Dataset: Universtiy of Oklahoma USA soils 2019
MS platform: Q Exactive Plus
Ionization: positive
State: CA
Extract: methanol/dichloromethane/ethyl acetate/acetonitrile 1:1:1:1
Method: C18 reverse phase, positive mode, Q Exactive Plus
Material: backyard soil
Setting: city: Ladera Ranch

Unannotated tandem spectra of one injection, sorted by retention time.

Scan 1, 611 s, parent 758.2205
strong (>30%): 299.0612 91.0577 167.0553 73.0474 359.0268
medium (5-30%): 114.0735 225.0426 149.0446 239.0946 429.0871 415.0370 283.0293 281.0495 355.0699 344.9752 503.1055 266.9998 285.0092

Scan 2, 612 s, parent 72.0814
strong (>30%): 72.0813
medium (5-30%): 55.0549 57.0580
weak (<5%): 55.0185 56.0502 70.0656 53.0393

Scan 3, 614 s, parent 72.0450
strong (>30%): 55.0549 72.0449 57.0580
medium (5-30%): 55.0185 56.0502
weak (<5%): 70.0658 54.0345 53.0393

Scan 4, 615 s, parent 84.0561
strong (>30%): 57.0535 84.0562 56.0502
medium (5-30%): 67.0296
weak (<5%): 67.0548

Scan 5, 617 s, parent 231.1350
strong (>30%): 149.0821 190.1086 107.0609 189.1139 148.0865 122.0713 173.0820 149.0710
medium (5-30%): 95.0611 214.1093 81.0453 161.0826

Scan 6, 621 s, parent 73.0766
strong (>30%): 73.0766 56.0502
weak (<5%): 71.3584

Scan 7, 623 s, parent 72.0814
strong (>30%): 72.0813
medium (5-30%): 55.0550 57.0580
weak (<5%): 55.0186 56.0503 70.0657 54.0345 53.0393

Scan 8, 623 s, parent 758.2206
strong (>30%): 299.0612 91.0578 167.0553 73.0474 225.0427 359.0279 114.0735
medium (5-30%): 149.0448 239.0948 429.0885 344.9758 355.0699 281.0506 415.0364 283.0297 503.1074 266.9988 221.0846

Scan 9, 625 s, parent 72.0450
strong (>30%): 55.0549 72.0449 57.0580
medium (5-30%): 55.0185 56.0502
weak (<5%): 70.0658 54.0346

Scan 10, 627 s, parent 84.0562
strong (>30%): 57.0535 84.0562 56.0502
medium (5-30%): 67.0549 67.0297

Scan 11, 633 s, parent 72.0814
strong (>30%): 72.0813
medium (5-30%): 55.0550 57.0580
weak (<5%): 55.0186 56.0502 70.0657 54.0346 53.0394

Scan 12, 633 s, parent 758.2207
strong (>30%): 299.0611 91.0578 73.0473 167.0553 225.0424 114.0735
medium (5-30%): 359.0276 239.0946 149.0447 429.0879 344.9764 283.0297 355.0690 503.1069 415.0360 281.0499 266.9986 285.0092

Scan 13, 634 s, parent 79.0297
strong (>30%): 52.0189
medium (5-30%): 79.0295
weak (<5%): 66.0344

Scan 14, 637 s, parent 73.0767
strong (>30%): 73.0765 56.0502

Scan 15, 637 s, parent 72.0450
strong (>30%): 55.0549 57.0580 72.0450
medium (5-30%): 55.0185 56.0502 70.0657
weak (<5%): 53.0393

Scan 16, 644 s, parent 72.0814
strong (>30%): 72.0813
medium (5-30%): 55.0549 57.0580
weak (<5%): 55.0186 56.0502 70.0656 53.0393

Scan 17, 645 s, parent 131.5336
strong (>30%): 86.0969
medium (5-30%): 71.0727
weak (<5%): 72.0814 105.0452 69.0705 91.0296

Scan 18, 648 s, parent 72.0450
strong (>30%): 55.0549 57.0580 72.0449
medium (5-30%): 55.0186 56.0502
weak (<5%): 70.0657 53.0393 54.0345

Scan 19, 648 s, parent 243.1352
strong (>30%): 161.0822 202.1094 220.1188 243.1351
medium (5-30%): 179.0921 106.9508 120.0557 119.9584 112.9772

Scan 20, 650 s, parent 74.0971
strong (>30%): 74.0969 56.0502
weak (<5%): 57.0342 57.0705

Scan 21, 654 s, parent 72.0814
strong (>30%): 72.0813
medium (5-30%): 55.0549 57.0580 55.0186
weak (<5%): 56.0502 53.0394 70.0657 54.0345

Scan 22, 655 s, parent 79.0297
strong (>30%): 52.0189
medium (5-30%): 79.0296 66.0344

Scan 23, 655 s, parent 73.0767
strong (>30%): 73.0765 56.0502

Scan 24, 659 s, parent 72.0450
strong (>30%): 55.0549 72.0449 57.0580
medium (5-30%): 55.0185 56.0502
weak (<5%): 70.0657 53.0393

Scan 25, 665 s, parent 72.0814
strong (>30%): 72.0813
medium (5-30%): 55.0549 57.0580 55.0186
weak (<5%): 56.0502 53.0394 70.0657 54.0345

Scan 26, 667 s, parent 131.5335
strong (>30%): 86.0968
weak (<5%): 105.0450 72.0813

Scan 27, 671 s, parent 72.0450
strong (>30%): 55.0550 57.0580 72.0449
medium (5-30%): 55.0186 56.0502
weak (<5%): 70.0656 53.0393

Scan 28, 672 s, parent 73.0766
strong (>30%): 73.0765 56.0502

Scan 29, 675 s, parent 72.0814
strong (>30%): 72.0813
medium (5-30%): 55.0549 57.0580 55.0186
weak (<5%): 56.0503 70.0658 53.0393

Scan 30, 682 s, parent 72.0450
strong (>30%): 55.0549 57.0580 72.0450
medium (5-30%): 55.0186 56.0502 70.0657
weak (<5%): 53.0394
